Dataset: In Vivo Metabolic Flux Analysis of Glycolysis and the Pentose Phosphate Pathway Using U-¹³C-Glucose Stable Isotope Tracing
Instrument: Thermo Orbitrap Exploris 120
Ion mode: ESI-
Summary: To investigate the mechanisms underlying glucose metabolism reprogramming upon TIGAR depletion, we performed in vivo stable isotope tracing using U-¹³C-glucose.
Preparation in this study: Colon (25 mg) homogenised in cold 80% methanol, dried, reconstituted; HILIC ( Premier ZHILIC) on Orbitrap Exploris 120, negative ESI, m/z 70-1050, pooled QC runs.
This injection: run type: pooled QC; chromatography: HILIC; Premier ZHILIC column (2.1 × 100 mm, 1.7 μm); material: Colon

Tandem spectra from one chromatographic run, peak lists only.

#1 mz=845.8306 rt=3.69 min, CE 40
<mz>59.014 156.991 157.995 158.989 201.070 202.079 203.087 254.968 256.966 345.150 352.944 354.943 356.947 439.488</mz>
<intensity>999 731 29 200 196 504 516 87 65 21 101 179 21 24</intensity>

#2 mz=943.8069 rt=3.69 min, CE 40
<mz>59.014 156.991 158.989 201.072 202.079 203.087 254.968 256.966 257.886 352.945 354.944 356.943 450.925 452.922</mz>
<intensity>999 772 178 270 762 697 82 46 24 157 213 37 35 47</intensity>

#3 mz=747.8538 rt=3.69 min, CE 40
<mz>59.014 60.017 156.991 157.994 158.988 201.071 202.079 203.087 254.968 255.971 352.945 353.949 354.946 355.948</mz>
<intensity>999 139 660 177 90 190 581 546 77 44 33 41 34 33</intensity>

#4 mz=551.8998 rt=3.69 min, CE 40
<mz>59.014 156.991 158.989 201.071 202.079 203.087</mz>
<intensity>999 384 257 216 608 578</intensity>

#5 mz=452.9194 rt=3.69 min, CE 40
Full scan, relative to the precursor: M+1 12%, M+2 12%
<mz>59.014 60.017 61.018 156.991 157.994 158.990 159.993 201.071 202.079 203.087 223.903</mz>
<intensity>999 266 25 295 225 79 58 271 649 567 21</intensity>

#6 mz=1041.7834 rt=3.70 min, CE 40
<mz>59.014 156.991 158.989 201.072 202.079 203.087 254.969 256.967 352.945 354.944 357.240 450.923 452.920</mz>
<intensity>999 775 177 279 728 640 83 45 216 221 27 68 88</intensity>

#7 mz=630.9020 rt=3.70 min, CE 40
<mz>59.014 87.950 141.017 156.991 160.899 201.072 202.079 203.087 274.918 481.208 606.783 622.827</mz>
<intensity>290 26 244 84 35 330 999 812 30 35 36 35</intensity>

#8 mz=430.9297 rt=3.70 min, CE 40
<mz>59.014 111.894 144.000 201.071 202.079 203.087 234.976 420.042</mz>
<intensity>264 38 33 347 994 999 120 32</intensity>

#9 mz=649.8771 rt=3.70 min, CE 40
<mz>59.014 91.908 156.990 158.990 201.071 202.059 202.079 202.104 203.087 592.796</mz>
<intensity>384 30 131 88 304 27 999 50 881 32</intensity>

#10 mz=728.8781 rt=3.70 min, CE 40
<mz>52.047 54.933 59.014 62.057 141.017 156.991 201.071 202.054 202.079 203.087 238.995</mz>
<intensity>27 31 280 28 197 89 320 41 999 830 60</intensity>

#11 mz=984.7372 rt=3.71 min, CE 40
<mz>59.014 156.991 201.025 201.072 202.079 203.087 294.901 335.379 392.884 394.884 490.861 492.856 590.837 606.763</mz>
<intensity>304 167 52 351 999 812 38 33 39 42 44 84 53 35</intensity>

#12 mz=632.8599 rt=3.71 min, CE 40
<mz>52.987 59.014 63.068 67.892 141.017 142.975 156.991 201.071 202.079 203.087 226.041 328.962 341.156 428.348 447.992</mz>
<intensity>26 310 28 30 65 80 171 287 999 796 31 30 30 31 30</intensity>

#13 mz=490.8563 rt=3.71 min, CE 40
<mz>59.014 131.137 156.991 201.071 202.079 203.033 203.087 294.905 401.399</mz>
<intensity>237 29 116 344 999 38 799 90 29</intensity>

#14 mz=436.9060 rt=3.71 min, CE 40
<mz>59.014 127.978 141.017 142.975 156.992 201.071 202.079 203.087</mz>
<intensity>362 29 97 129 101 387 999 812</intensity>

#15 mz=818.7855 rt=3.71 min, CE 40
<mz>57.980 59.014 64.060 132.946 156.991 201.071 202.079 203.087 328.904 431.848 628.764</mz>
<intensity>27 86 33 148 71 374 999 952 39 30 30</intensity>

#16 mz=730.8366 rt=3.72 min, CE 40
<mz>59.014 61.947 68.957 76.922 141.017 142.976 156.991 201.071 202.079 203.087 241.936 337.988 348.204 457.005 688.225</mz>
<intensity>333 28 28 31 98 52 154 332 999 965 31 30 31 34 35</intensity>

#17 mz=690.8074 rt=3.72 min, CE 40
<mz>52.949 59.014 156.991 158.991 164.187 181.902 201.026 201.071 202.079 203.087 299.003 401.314 441.510 495.260 514.818</mz>
<intensity>29 283 88 33 29 32 200 389 999 931 46 30 32 33 33</intensity>

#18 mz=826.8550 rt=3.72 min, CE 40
<mz>59.014 63.022 141.017 156.991 201.072 202.079 203.087 238.996 258.170 336.973</mz>
<intensity>221 29 181 97 319 999 829 37 29 43</intensity>

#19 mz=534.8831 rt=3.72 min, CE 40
<mz>51.897 59.014 124.873 141.017 142.976 156.991 161.210 201.072 202.079 203.087</mz>
<intensity>28 269 31 57 80 39 30 348 999 951</intensity>

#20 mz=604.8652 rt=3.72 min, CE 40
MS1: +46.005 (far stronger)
<mz>59.014 148.033 156.991 201.071 202.079 203.087 352.082</mz>
<intensity>310 35 218 345 999 860 34</intensity>

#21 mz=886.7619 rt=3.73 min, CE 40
<mz>59.014 137.165 156.992 201.026 201.071 202.079 203.087 294.905 296.901 299.001 392.883 394.877 396.883 439.202 492.857 494.860</mz>
<intensity>391 32 161 135 304 999 900 44 36 43 47 141 41 31 77 53</intensity>

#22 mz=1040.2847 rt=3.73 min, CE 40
<mz>59.014 60.017 156.991 157.994 158.988 201.071 202.079 203.087 254.968 352.945 353.949 354.943 450.925 451.925 452.917</mz>
<intensity>999 20 930 66 62 143 386 311 81 290 53 111 99 32 57</intensity>

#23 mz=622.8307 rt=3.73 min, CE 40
<mz>59.014 116.919 132.947 201.023 201.072 202.079 203.087 210.817 278.733 517.357</mz>
<intensity>69 33 105 32 361 999 916 34 31 29</intensity>

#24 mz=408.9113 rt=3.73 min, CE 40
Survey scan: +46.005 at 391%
<mz>59.014 156.991 201.072 202.079 203.087 205.867</mz>
<intensity>458 178 320 999 863 32</intensity>

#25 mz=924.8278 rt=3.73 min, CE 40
<mz>59.010 59.014 121.007 141.018 156.991 201.071 202.079 202.103 203.087 221.895 292.298 306.925</mz>
<intensity>30 134 29 117 49 353 999 36 885 30 32 33</intensity>

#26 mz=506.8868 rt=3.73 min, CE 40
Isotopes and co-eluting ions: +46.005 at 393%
<mz>59.014 156.991 201.072 202.079 203.087 226.958 481.084</mz>
<intensity>242 171 306 999 853 32 30</intensity>

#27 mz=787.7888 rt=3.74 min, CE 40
<mz>59.014 97.099 156.992 201.027 201.072 202.054 202.079 203.087 275.028 299.004 313.188 326.384 394.878 396.877 672.517</mz>
<intensity>321 30 108 227 351 47 999 845 34 61 36 32 90 48 32</intensity>

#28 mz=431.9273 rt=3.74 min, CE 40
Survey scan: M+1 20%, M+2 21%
<mz>59.014 176.960 191.984 201.071 202.079 202.103 203.087 235.974 309.841</mz>
<intensity>999 27 91 312 827 44 785 649 28</intensity>

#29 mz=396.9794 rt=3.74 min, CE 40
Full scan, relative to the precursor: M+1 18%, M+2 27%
<mz>59.014 201.026 201.071 202.079 203.087 212.924</mz>
<intensity>562 843 325 999 848 29</intensity>

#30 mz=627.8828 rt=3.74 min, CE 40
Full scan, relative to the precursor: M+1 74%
<mz>59.014 201.071 202.079 203.087 227.278 235.973</mz>
<intensity>119 327 999 817 30 137</intensity>

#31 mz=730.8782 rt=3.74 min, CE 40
<mz>59.014 117.005 141.017 142.976 156.991 201.072 202.079 203.087</mz>
<intensity>263 49 155 50 142 366 999 877</intensity>

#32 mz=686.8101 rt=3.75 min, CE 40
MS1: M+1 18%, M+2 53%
<mz>59.014 156.991 201.071 202.079 203.052 203.087 294.903 319.727 392.880 503.615</mz>
<intensity>999 482 227 609 26 579 236 20 601 24</intensity>

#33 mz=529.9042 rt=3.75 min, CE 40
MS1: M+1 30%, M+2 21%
<mz>59.014 156.991 176.960 191.984 201.072 202.079 203.087 235.974 333.955</mz>
<intensity>999 50 32 100 280 760 761 911 35</intensity>

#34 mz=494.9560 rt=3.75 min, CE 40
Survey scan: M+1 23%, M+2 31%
<mz>59.014 144.979 157.036 201.026 201.049 201.071 202.054 202.079 203.087 299.004 338.237 369.379</mz>
<intensity>571 29 52 918 50 350 35 999 839 64 33 30</intensity>

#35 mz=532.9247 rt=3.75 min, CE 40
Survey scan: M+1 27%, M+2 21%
<mz>59.014 141.017 156.991 192.077 201.071 202.079 202.103 203.087</mz>
<intensity>537 286 95 30 393 998 54 999</intensity>

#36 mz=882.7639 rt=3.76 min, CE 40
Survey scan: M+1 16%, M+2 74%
<mz>59.014 111.991 156.991 201.071 202.079 203.087 294.903 307.941 380.802 392.881 490.857 588.836</mz>
<intensity>999 22 522 239 636 622 255 21 22 496 416 69</intensity>

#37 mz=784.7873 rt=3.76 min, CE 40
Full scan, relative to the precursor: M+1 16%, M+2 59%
<mz>59.014 100.041 142.050 149.158 156.991 201.071 202.079 203.021 203.087 294.903 345.804 392.880 490.859</mz>
<intensity>999 36 38 20 501 253 631 20 556 210 22 725 193</intensity>

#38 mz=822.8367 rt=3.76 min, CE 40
<mz>59.014 70.052 156.991 201.026 201.071 202.079 203.087 235.973 237.152 333.950 350.854 513.679 532.531 670.860 774.711</mz>
<intensity>155 30 61 31 413 999 997 165 28 89 32 32 31 35 33</intensity>

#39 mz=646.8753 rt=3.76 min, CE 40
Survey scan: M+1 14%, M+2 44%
<mz>59.014 156.991 201.071 202.079 203.087 254.968 352.943</mz>
<intensity>999 914 115 350 282 120 53</intensity>

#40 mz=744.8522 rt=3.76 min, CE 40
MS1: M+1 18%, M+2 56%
<mz>59.014 156.991 201.072 202.079 203.087 254.968 352.945</mz>
<intensity>999 885 105 306 276 123 159</intensity>

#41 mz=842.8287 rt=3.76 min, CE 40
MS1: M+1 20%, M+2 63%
<mz>59.014 156.991 201.072 202.079 203.087 254.968 352.945 450.924</mz>
<intensity>999 934 94 305 254 152 280 38</intensity>

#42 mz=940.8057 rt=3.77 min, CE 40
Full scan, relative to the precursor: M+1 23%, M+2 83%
<mz>59.014 156.991 201.071 202.079 203.087 254.968 352.945 450.922</mz>
<intensity>999 950 176 574 532 130 346 113</intensity>

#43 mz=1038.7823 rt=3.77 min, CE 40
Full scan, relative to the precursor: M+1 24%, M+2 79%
<mz>59.014 156.991 190.088 201.071 202.079 203.087 254.969 352.945 450.920 548.902 615.910</mz>
<intensity>967 999 31 333 979 934 91 475 198 48 41</intensity>

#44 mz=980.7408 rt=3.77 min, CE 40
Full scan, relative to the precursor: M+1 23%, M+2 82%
<mz>59.014 156.991 201.072 202.079 203.087 247.234 294.903 392.880 490.856 511.276 588.836 604.311 850.139</mz>
<intensity>999 561 345 959 832 30 378 319 560 34 299 29 28</intensity>

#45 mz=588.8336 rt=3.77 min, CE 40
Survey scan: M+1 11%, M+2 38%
<mz>59.014 156.991 201.029 201.071 202.054 202.079 203.087 294.903 392.880 455.491 488.551</mz>
<intensity>999 459 44 340 33 849 833 380 113 34 27</intensity>

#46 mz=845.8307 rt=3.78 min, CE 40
<mz>51.042 59.014 68.939 156.991 158.990 201.071 202.079 203.087 226.878 254.969 352.942 354.945 372.200 606.798 731.152</mz>
<intensity>32 451 39 268 77 391 999 899 30 52 45 49 33 37 31</intensity>

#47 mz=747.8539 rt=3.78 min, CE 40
<mz>58.895 59.014 94.018 156.991 158.990 201.072 202.079 203.087 254.967 354.945 383.892 500.340 548.796</mz>
<intensity>28 466 32 331 110 313 999 858 36 45 30 32 32</intensity>

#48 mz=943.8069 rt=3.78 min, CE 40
<mz>59.014 65.915 156.991 201.072 202.079 203.087 226.183 352.946 525.159</mz>
<intensity>292 33 205 379 999 999 32 39 34</intensity>

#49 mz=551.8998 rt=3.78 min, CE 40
<mz>59.014 72.899 156.991 158.990 201.072 202.058 202.079 203.087 419.957</mz>
<intensity>329 28 146 92 354 27 999 940 31</intensity>

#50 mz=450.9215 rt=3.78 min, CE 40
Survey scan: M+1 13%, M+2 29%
<mz>59.014 156.991 201.072 202.079 203.087</mz>
<intensity>999 568 52 153 125</intensity>

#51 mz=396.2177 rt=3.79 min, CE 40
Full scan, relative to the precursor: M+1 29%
<mz>59.014 142.896 157.196 201.026 201.072 202.079 203.087 348.093 351.196 380.187 396.218</mz>
<intensity>75 33 34 97 345 999 833 31 87 63 983</intensity>
